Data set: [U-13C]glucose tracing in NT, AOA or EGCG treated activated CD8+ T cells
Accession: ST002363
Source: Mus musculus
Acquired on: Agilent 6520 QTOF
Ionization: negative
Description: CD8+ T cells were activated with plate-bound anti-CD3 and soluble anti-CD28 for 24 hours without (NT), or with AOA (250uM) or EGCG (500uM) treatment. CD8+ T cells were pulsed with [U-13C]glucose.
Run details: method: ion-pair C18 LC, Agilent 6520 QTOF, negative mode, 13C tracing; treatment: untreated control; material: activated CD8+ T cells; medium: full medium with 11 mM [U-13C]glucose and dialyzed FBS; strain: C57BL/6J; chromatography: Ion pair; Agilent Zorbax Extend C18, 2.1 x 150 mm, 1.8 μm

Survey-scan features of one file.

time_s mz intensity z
193 401.009 1.9e3 -
193 353.007 1.9e3 -
193 485.010 1.3e3 -
194 247.001 1.9e3 -
194 150.997 1.4e3 -
194 280.998 1.9e3 -
194 191.008 1.9e3 -
194 255.012 1.8e3 -
194 315.007 1.8e3 -
194 363.005 1.7e3 -
194 267.001 1.6e3 -
194 229.001 1.6e3 -
194 218.993 2.4e3 -
194 387.015 1.7e3 -
194 133.009 1.5e3 -
194 493.016 1.3e3 -
194 483.014 1.3e3 -
194 168.997 1.2e3 -
194 461.010 1.2e3 -
194 303.004 1.7e3 -
194 363.010 1.6e3 -
195 337.009 2.3e3 -
195 433.011 1.9e3 -
195 236.997 1.9e3 -
195 347.000 1.5e3 -
195 373.007 2.9e3 -
195 251.003 2.1e3 -
195 274.998 1.9e3 -
195 487.013 1.6e3 -
195 252.999 1.4e3 -
195 369.008 2.0e3 -
195 349.005 1.9e3 -
195 421.007 1.8e3 -
195 501.015 1.6e3 -
195 523.012 1.5e3 -
195 311.001 1.3e3 -
195 509.017 1.2e3 -
195 289.006 2.2e3 -
195 451.011 1.8e3 1
195 441.003 1.6e3 -
196 355.010 3.1e3 -
196 261.002 1.4e3 -
196 378.998 2.0e3 -
196 159.010 1.7e3 -
196 218.998 2.2e3 -
196 213.001 2.0e3 -
196 281.003 1.8e3 -
196 142.993 1.6e3 -
196 425.004 1.5e3 -
196 503.012 1.3e3 -
196 419.012 2.1e3 -
196 313.004 1.8e3 -
196 230.998 2.3e3 -
196 317.009 2.0e3 -
196 459.009 1.8e3 -
196 545.018 1.4e3 -
196 197.807 1.4e3 -
197 407.005 1.8e3 -
197 367.005 1.8e3 -
197 351.005 2.7e3 -
197 301.007 2.3e3 -
197 469.014 1.9e3 -
197 473.006 1.7e3 -
197 451.012 1.7e3 -
197 453.015 1.4e3 -
197 195.810 1.3e3 -
198 321.007 2.5e3 -
198 333.009 2.1e3 -
198 299.007 1.8e3 -
198 234.007 1.2e3 -
198 217.010 1.2e3 -
198 345.002 2.2e3 -
198 281.000 2.0e3 -
198 255.006 1.5e3 -
198 292.998 1.5e3 -
198 381.005 2.3e3 -
198 283.008 2.0e3 -
198 203.003 1.4e3 -
198 527.025 1.3e3 -
199 423.007 2.2e3 -
199 415.013 2.0e3 -
199 127.003 1.9e3 -
199 379.007 1.9e3 -
199 159.007 1.9e3 -
199 315.010 1.7e3 -
199 210.997 1.4e3 -
199 537.017 1.3e3 -
199 493.012 1.3e3 -
199 455.009 2.4e3 -
199 235.003 2.1e3 -
199 146.018 1.7e3 -
199 453.010 1.7e3 -
199 407.003 1.6e3 -
199 499.017 1.5e3 -
199 527.018 1.4e3 -
199 515.024 1.2e3 -
199 162.997 3.0e3 -
199 275.000 2.3e3 -
199 345.007 2.0e3 -
199 367.004 1.9e3 -
